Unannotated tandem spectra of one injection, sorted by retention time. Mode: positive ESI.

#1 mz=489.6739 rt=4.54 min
268.078,"0.07"
314.071,"0.09"
319.084,"0.04"
328.089,"0.25"
333.100,"0.22"
342.105,"1.00"
343.108,"0.11"
430.109,"0.05"
489.674,"0.11"

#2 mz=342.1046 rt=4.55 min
212.082,"0.04"
268.078,"1.00"
269.081,"0.16"
286.090,"0.12"
314.072,"0.05"
328.090,"0.05"
334.081,"0.05"
342.104,"0.10"

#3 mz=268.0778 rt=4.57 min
184.083,"0.68"
185.087,"0.10"
212.082,"0.56"
213.086,"0.07"
268.078,"1.00"

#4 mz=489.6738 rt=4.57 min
268.079,"0.06"
314.072,"0.08"
328.089,"0.28"
333.101,"0.23"
342.105,"1.00"
343.108,"0.11"
412.101,"0.05"
430.112,"0.09"
489.675,"0.10"

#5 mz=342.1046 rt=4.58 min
163.042,"0.05"
268.078,"1.00"
269.081,"0.19"
270.084,"0.05"
286.090,"0.13"
328.088,"0.13"
329.017,"0.05"
334.082,"0.04"
342.104,"0.09"

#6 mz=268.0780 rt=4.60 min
156.048,"0.03"
184.083,"0.67"
185.087,"0.09"
212.082,"0.54"
213.085,"0.08"
268.078,"1.00"

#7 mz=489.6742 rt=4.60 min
268.078,"0.06"
314.071,"0.07"
319.083,"0.05"
328.089,"0.27"
333.101,"0.25"
342.105,"1.00"
343.107,"0.10"
412.098,"0.07"
430.110,"0.14"
489.673,"0.10"

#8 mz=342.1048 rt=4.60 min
104.991,"0.06"
163.042,"0.05"
212.083,"0.06"
268.078,"1.00"
269.081,"0.19"
286.088,"0.13"
327.070,"0.06"
328.089,"0.07"
334.084,"0.06"
340.116,"0.04"

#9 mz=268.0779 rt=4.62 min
184.083,"0.70"
185.086,"0.08"
196.086,"0.03"
212.082,"0.56"
213.087,"0.06"
268.078,"1.00"

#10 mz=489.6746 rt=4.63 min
268.078,"0.11"
313.115,"0.07"
328.089,"0.32"
333.102,"0.23"
336.110,"0.11"
337.111,"0.11"
342.105,"1.00"
343.106,"0.19"
412.100,"0.20"
413.102,"0.13"
430.111,"0.58"
431.113,"0.15"
433.082,"0.19"
489.673,"0.09"

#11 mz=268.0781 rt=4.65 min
184.084,"0.77"
185.086,"0.10"
212.082,"0.72"
213.086,"0.07"
268.077,"1.00"

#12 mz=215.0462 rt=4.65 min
98.932,"0.51"
116.945,"0.38"
120.977,"0.26"
132.920,"0.67"
134.960,"0.61"
136.943,"0.20"
146.942,"0.20"
150.935,"1.00"
152.960,"0.22"
184.084,"0.42"
194.973,"0.30"
212.082,"0.68"

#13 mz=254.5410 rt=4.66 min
98.932,"1.00"
116.946,"0.60"
134.942,"0.20"
134.961,"0.54"
150.934,"0.06"
152.974,"0.59"
155.949,"0.05"
170.970,"0.08"
172.963,"0.06"
176.959,"0.26"
194.972,"0.81"
212.081,"0.08"
212.985,"0.49"
215.959,"0.11"

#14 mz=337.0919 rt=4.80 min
101.905,"0.28"
119.922,"0.21"
134.959,"0.11"
155.945,"0.07"
179.934,"0.21"
194.974,"0.09"
197.947,"0.51"
215.962,"1.00"
217.955,"0.08"
257.961,"0.07"
274.961,"0.08"
292.971,"0.15"
308.076,"0.38"
309.084,"0.07"

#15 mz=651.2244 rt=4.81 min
336.108,"0.73"
337.092,"1.00"
338.094,"0.25"

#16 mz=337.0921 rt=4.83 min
101.908,"0.18"
116.946,"0.10"
119.921,"0.22"
134.964,"0.08"
137.936,"0.12"
155.952,"0.10"
179.937,"0.20"
197.947,"0.63"
215.961,"1.00"
233.049,"0.09"
252.946,"0.10"
292.970,"0.21"
308.071,"0.24"
335.177,"0.14"

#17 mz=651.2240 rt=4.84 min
336.107,"0.72"
337.094,"1.00"
338.096,"0.19"

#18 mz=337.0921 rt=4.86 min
101.906,"0.37"
116.946,"0.20"
119.923,"0.24"
155.950,"0.17"
179.078,"0.12"
179.930,"0.13"
197.948,"0.52"
200.934,"0.14"
212.987,"0.15"
215.961,"1.00"
292.969,"0.21"
297.085,"0.13"
308.077,"0.12"
309.080,"0.14"

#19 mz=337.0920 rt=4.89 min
101.907,"0.42"
137.935,"0.34"
155.949,"0.10"
179.934,"0.25"
197.950,"0.40"
199.948,"0.10"
214.981,"0.10"
215.961,"1.00"
217.960,"0.16"
274.959,"0.14"
275.972,"0.19"
292.972,"0.38"
308.065,"0.23"

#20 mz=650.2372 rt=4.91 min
336.107,"0.58"
337.093,"1.00"
338.098,"0.11"

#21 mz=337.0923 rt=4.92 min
98.929,"0.10"
101.905,"0.25"
119.920,"0.15"
137.934,"0.12"
152.973,"0.14"
155.948,"0.08"
179.936,"0.15"
197.947,"0.39"
215.960,"1.00"
292.971,"0.28"
308.074,"0.23"

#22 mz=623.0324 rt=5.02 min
331.939,"0.07"
351.948,"0.07"
373.950,"0.05"
393.959,"0.16"
413.968,"0.09"
415.965,"0.12"
455.984,"0.16"
457.976,"0.04"
475.990,"0.16"
477.985,"0.29"
540.004,"0.76"
541.011,"0.10"
558.014,"0.31"
623.032,"1.00"

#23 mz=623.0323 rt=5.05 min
289.928,"0.07"
331.939,"0.08"
351.948,"0.09"
393.961,"0.18"
413.968,"0.11"
415.962,"0.11"
455.980,"0.13"
457.977,"0.06"
475.987,"0.15"
477.985,"0.31"
540.003,"0.85"
541.006,"0.09"
558.015,"0.29"
623.032,"1.00"

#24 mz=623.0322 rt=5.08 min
289.925,"0.05"
331.939,"0.07"
351.951,"0.05"
393.962,"0.16"
413.968,"0.09"
415.961,"0.09"
455.980,"0.17"
457.975,"0.05"
475.986,"0.18"
477.983,"0.25"
540.003,"0.83"
541.009,"0.08"
558.016,"0.31"
623.031,"1.00"

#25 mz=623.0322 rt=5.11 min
289.925,"0.05"
331.939,"0.09"
351.949,"0.05"
353.947,"0.04"
393.960,"0.14"
413.968,"0.09"
415.965,"0.09"
455.982,"0.13"
475.987,"0.21"
477.984,"0.27"
540.004,"0.77"
541.008,"0.10"
558.015,"0.30"
623.034,"1.00"

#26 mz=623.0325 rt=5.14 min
331.939,"0.06"
351.950,"0.06"
373.955,"0.05"
393.961,"0.18"
413.970,"0.11"
415.965,"0.10"
455.980,"0.15"
457.977,"0.06"
475.987,"0.20"
477.985,"0.30"
540.004,"0.77"
541.004,"0.10"
558.014,"0.29"
623.032,"1.00"

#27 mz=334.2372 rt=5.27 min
104.990,"0.24"
109.059,"0.18"
119.047,"0.10"
119.921,"0.10"
123.042,"0.10"
149.027,"1.00"
150.024,"0.12"
152.970,"0.15"
179.939,"0.16"
194.967,"0.13"
212.981,"0.13"
215.961,"0.43"
332.198,"0.11"

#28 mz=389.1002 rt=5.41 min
148.988,"0.09"
149.010,"0.05"
167.026,"0.20"
207.008,"0.05"
222.943,"0.05"
223.040,"0.34"
224.042,"0.06"
225.021,"1.00"
226.020,"0.18"
227.016,"0.07"
283.012,"0.08"
284.993,"0.08"
299.044,"0.36"
300.046,"0.06"

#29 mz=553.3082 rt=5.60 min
78.972,"0.04"
223.038,"0.06"
251.026,"0.23"
307.092,"0.40"
308.095,"0.06"
363.162,"1.00"
364.165,"0.35"
365.162,"0.05"
419.229,"0.24"
420.225,"0.12"
475.287,"0.06"
550.628,"0.30"
551.635,"0.13"

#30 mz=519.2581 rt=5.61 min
104.950,"0.03"
197.050,"0.01"
228.958,"0.02"
262.961,"0.01"
295.100,"0.01"
517.369,"0.21"
519.258,"1.00"

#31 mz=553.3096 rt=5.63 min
222.941,"0.05"
228.964,"0.06"
251.027,"0.16"
307.094,"0.47"
308.093,"0.11"
363.161,"1.00"
364.166,"0.15"
419.224,"0.31"
420.226,"0.12"
475.307,"0.04"
550.626,"0.36"
551.350,"0.06"
551.633,"0.16"

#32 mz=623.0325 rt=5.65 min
287.930,"0.05"
331.942,"0.08"
351.947,"0.05"
393.962,"0.18"
413.965,"0.09"
415.968,"0.11"
455.982,"0.13"
457.977,"0.04"
475.987,"0.16"
477.983,"0.29"
540.003,"0.84"
541.007,"0.08"
558.015,"0.30"
623.033,"1.00"

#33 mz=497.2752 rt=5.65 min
104.949,"0.06"
123.003,"0.04"
309.111,"0.04"
385.143,"0.04"
441.208,"0.22"
442.217,"0.14"
497.274,"1.00"

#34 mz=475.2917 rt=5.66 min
147.084,"0.05"
186.967,"0.05"
251.026,"0.68"
252.030,"0.07"
307.094,"1.00"
308.097,"0.16"
363.160,"0.90"
364.160,"0.10"
419.227,"0.06"
473.339,"0.21"

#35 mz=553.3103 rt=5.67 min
251.027,"0.20"
307.094,"0.48"
308.095,"0.07"
363.160,"1.00"
364.163,"0.23"
419.227,"0.28"
420.231,"0.08"
475.292,"0.09"
550.627,"0.24"
551.635,"0.09"

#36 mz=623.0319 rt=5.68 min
331.940,"0.05"
351.948,"0.10"
353.943,"0.05"
393.959,"0.12"
413.969,"0.11"
415.963,"0.08"
455.981,"0.13"
457.974,"0.05"
475.990,"0.15"
477.984,"0.34"
540.002,"0.73"
541.006,"0.10"
558.012,"0.25"
623.033,"1.00"

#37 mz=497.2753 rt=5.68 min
186.969,"0.02"
309.105,"0.02"
365.168,"0.03"
385.144,"0.02"
441.212,"0.28"
442.208,"0.06"
459.224,"0.02"
497.275,"1.00"

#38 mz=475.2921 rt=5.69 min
251.025,"0.86"
252.029,"0.12"
269.041,"0.04"
307.094,"1.00"
308.099,"0.19"
325.106,"0.04"
363.160,"0.90"
364.164,"0.31"
419.220,"0.08"
473.340,"0.09"

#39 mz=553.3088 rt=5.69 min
251.027,"0.14"
307.094,"0.50"
308.098,"0.10"
363.161,"1.00"
364.165,"0.22"
419.227,"0.27"
420.229,"0.06"
475.292,"0.07"
550.626,"0.09"
551.630,"0.10"

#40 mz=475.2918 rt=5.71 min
147.082,"0.04"
251.026,"0.93"
252.026,"0.13"
269.040,"0.05"
307.094,"0.93"
308.095,"0.16"
363.160,"1.00"
364.164,"0.25"
419.231,"0.06"
473.334,"0.08"

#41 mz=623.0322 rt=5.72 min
291.922,"0.08"
331.941,"0.05"
351.945,"0.04"
393.961,"0.18"
413.965,"0.09"
415.966,"0.13"
455.980,"0.13"
457.977,"0.04"
475.988,"0.17"
477.986,"0.35"
540.003,"0.82"
541.008,"0.11"
558.012,"0.28"
623.032,"1.00"

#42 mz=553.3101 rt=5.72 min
251.029,"0.16"
307.094,"0.52"
308.096,"0.09"
363.160,"1.00"
364.164,"0.17"
365.166,"0.07"
419.228,"0.25"
420.232,"0.10"
475.287,"0.07"
550.629,"0.19"
551.630,"0.10"

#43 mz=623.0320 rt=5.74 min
287.930,"0.04"
331.938,"0.09"
393.961,"0.14"
395.957,"0.04"
413.970,"0.11"
415.965,"0.10"
455.982,"0.16"
457.978,"0.05"
475.991,"0.21"
477.983,"0.35"
540.004,"0.79"
541.012,"0.09"
558.015,"0.32"
623.031,"1.00"

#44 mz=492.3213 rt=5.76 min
186.970,"0.07"
251.025,"0.32"
252.024,"0.05"
307.096,"0.45"
308.095,"0.14"
363.160,"1.00"
364.166,"0.05"
419.228,"0.19"
475.289,"0.10"

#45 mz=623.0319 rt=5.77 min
289.927,"0.07"
331.940,"0.12"
351.948,"0.06"
393.962,"0.15"
413.965,"0.12"
415.963,"0.11"
455.979,"0.19"
457.979,"0.07"
475.987,"0.21"
477.984,"0.32"
540.004,"0.91"
541.005,"0.08"
558.015,"0.38"
623.032,"1.00"

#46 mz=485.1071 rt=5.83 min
104.949,"0.05"
225.021,"0.05"
227.017,"0.06"
295.132,"0.07"
300.041,"0.05"
301.042,"0.06"
302.046,"0.06"
323.152,"0.06"
345.222,"0.05"
485.109,"1.00"

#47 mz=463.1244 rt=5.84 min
167.024,"0.13"
223.040,"0.64"
224.045,"0.08"
225.020,"0.74"
226.020,"0.16"
227.015,"0.06"
283.009,"0.07"
284.993,"0.16"
297.068,"0.09"
299.045,"1.00"
300.046,"0.25"
301.045,"0.16"
302.044,"0.06"
355.057,"0.07"

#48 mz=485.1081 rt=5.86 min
225.020,"0.06"
227.013,"0.06"
283.163,"0.05"
299.050,"0.09"
485.105,"1.00"

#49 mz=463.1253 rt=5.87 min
167.024,"0.17"
223.039,"0.56"
224.040,"0.15"
225.020,"0.69"
226.018,"0.14"
243.035,"0.05"
281.035,"0.08"
283.015,"0.09"
284.999,"0.12"
299.045,"1.00"
300.046,"0.27"
301.047,"0.17"
355.057,"0.11"
356.058,"0.05"

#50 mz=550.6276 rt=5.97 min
128.915,"0.04"
184.868,"0.03"
185.862,"0.04"
251.026,"0.07"
307.095,"0.10"
363.162,"0.28"
389.293,"0.03"
419.226,"0.14"
420.224,"0.03"
550.625,"1.00"

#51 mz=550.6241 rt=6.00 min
128.924,"0.04"
160.984,"0.04"
167.037,"0.04"
244.934,"0.05"
251.025,"0.04"
298.330,"0.04"
307.098,"0.10"
324.843,"0.05"
363.161,"0.22"
364.165,"0.05"
419.225,"0.09"
475.290,"0.03"
550.627,"1.00"

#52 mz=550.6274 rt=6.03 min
128.912,"0.04"
184.859,"0.04"
219.073,"0.05"
222.945,"0.06"
251.025,"0.04"
307.095,"0.16"
363.162,"0.31"
419.231,"0.08"
420.225,"0.04"
550.628,"1.00"

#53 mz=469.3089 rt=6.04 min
184.859,"0.07"
186.969,"0.04"
211.078,"0.03"
329.129,"0.03"
469.309,"1.00"

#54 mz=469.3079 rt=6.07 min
80.901,"0.06"
184.862,"0.13"
227.001,"0.04"
469.309,"1.00"

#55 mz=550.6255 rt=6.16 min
184.860,"0.15"
251.024,"0.06"
307.091,"0.07"
337.096,"0.03"
363.160,"0.10"
419.227,"0.02"
550.627,"1.00"

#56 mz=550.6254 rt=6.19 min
184.858,"0.09"
223.040,"0.06"
224.044,"0.05"
225.019,"0.08"
226.855,"0.03"
247.071,"0.03"
266.873,"0.05"
284.992,"0.10"
299.046,"0.08"
355.060,"0.08"
363.161,"0.13"
419.230,"0.03"
451.257,"0.03"
550.630,"1.00"

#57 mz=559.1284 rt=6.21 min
104.950,"0.04"
184.860,"0.08"
223.038,"0.06"
225.041,"0.06"
228.958,"0.07"
284.992,"0.05"
285.995,"0.05"
286.989,"0.06"
300.047,"0.04"
301.044,"0.07"
357.051,"0.08"
358.055,"0.04"
519.257,"0.06"
559.130,"1.00"

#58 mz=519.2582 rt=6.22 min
132.959,"0.02"
167.024,"0.04"
184.864,"0.05"
299.047,"0.03"
344.968,"0.03"
516.410,"0.03"
517.377,"0.07"
519.258,"1.00"

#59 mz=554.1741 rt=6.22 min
223.041,"1.00"
224.040,"0.19"
225.019,"0.46"
284.992,"0.32"
299.045,"0.79"
300.046,"0.22"
301.044,"0.13"
355.059,"0.95"
356.058,"0.41"
357.056,"0.29"
363.159,"0.15"
371.091,"0.16"
551.628,"0.36"
552.636,"0.15"

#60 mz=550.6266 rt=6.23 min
223.040,"0.39"
224.042,"0.07"
225.018,"0.29"
284.992,"0.26"
285.992,"0.06"
297.060,"0.06"
299.045,"0.48"
303.001,"0.09"
355.056,"0.48"
356.055,"0.06"
359.015,"0.08"
363.164,"0.11"
371.093,"0.11"
550.627,"1.00"

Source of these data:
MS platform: impact HD
Study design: Four DSMZ bacterial strains were cultured in four DSMZ media at two temperatures and extracted with methanol or water by C18 SPE. The exometabolome was profiled by LC-MS/MS to validate the predicted ngercheumicin nonribosomal peptide cluster of Photobacterium galatheae.
Sample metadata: run type: pooled QC
Study: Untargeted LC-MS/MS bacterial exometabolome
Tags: Natural products
MassIVE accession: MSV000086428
